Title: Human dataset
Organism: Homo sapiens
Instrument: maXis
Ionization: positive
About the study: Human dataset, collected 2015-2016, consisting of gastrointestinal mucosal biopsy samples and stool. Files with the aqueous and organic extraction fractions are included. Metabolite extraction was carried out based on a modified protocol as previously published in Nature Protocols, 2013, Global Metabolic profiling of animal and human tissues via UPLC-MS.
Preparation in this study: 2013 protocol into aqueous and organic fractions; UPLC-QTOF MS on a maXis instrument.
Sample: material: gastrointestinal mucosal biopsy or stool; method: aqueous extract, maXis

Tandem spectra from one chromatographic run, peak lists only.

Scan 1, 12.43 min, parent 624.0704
major, > 25 %	622.0671
minor, ≤ 25 %	289.9592,331.9720,351.9807,393.9911,414.0012,415.9961,456.0153,476.0229,478.0167,540.0368,541.0392,558.0468,624.0705

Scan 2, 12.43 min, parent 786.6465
major, > 25 %	184.0838
minor, ≤ 25 %	125.0058,185.0852,186.0863,211.1701,269.2220,410.2891,412.3089,475.2953,497.2707,601.5397,605.5859,634.3707,786.6487

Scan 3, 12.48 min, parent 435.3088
major, > 25 %	113.0052,169.0343
minor, ≤ 25 %	94.1175,94.9949,100.9465,102.0962,123.1242,131.0190,135.1234,139.0197,158.9719,170.0374,170.9529,350.2243

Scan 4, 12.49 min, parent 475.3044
major, > 25 %	209.0266,251.0586,341.3219,475.3036
minor, ≤ 25 %	113.0054,134.9879,169.0326,307.1223,339.3076,342.3217,363.1885,381.3187,419.2591,473.2866

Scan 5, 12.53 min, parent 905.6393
major, > 25 %	169.0348,341.3233,435.3113
minor, ≤ 25 %	113.0036,123.1224,187.0422,306.0084,339.3115,342.3274,343.3291,436.3121,473.2873,498.2953,873.5389

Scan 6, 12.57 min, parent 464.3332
major, > 25 %	113.0026,169.0312
minor, ≤ 25 %	94.9915,105.0725,107.0851,121.1062,165.9806,168.0358,170.0335,199.0156,273.0984,304.9821,355.3285,389.1407

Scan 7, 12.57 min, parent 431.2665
major, > 25 %	113.0027,169.0292
minor, ≤ 25 %	105.0704,133.0691,139.0090,171.9650,175.0206,184.8946,240.1022,251.0514,253.9861,261.0872,337.2766,343.2150

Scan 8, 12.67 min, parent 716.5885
major, > 25 %	264.2757,518.5089
minor, ≤ 25 %	252.2775,253.2780,265.2791,266.2863,272.2676,282.2858,506.5070,519.5134,520.5263,536.5184,537.5202,698.5753

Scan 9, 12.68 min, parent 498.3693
major, > 25 %	113.0042,156.9684,159.0623,169.0292,259.0959,341.3158,342.3181,367.3276,441.2246,464.6691,465.2504
minor, ≤ 25 %	187.0168,409.3199,466.2547

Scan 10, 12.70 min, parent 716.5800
major, > 25 %	252.2723,264.2727,518.5021
minor, ≤ 25 %	184.0748,253.2744,265.2760,272.2613,282.2834,283.2861,506.4998,519.5052,536.5109,537.5148,698.5679

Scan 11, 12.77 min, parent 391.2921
major, > 25 %	149.0268
minor, ≤ 25 %	115.1332,121.0322,121.1000,150.0269,150.0469,181.0611,238.0192,240.9879,279.1428,283.1392,389.2273,389.2704,391.2969

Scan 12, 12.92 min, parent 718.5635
major, > 25 %	184.0689,252.2610,264.2612,284.2867,506.4768,518.4766,536.4882,538.5068,539.5117,556.5175
minor, ≤ 25 %	266.2769,272.2552,519.4799,520.4999
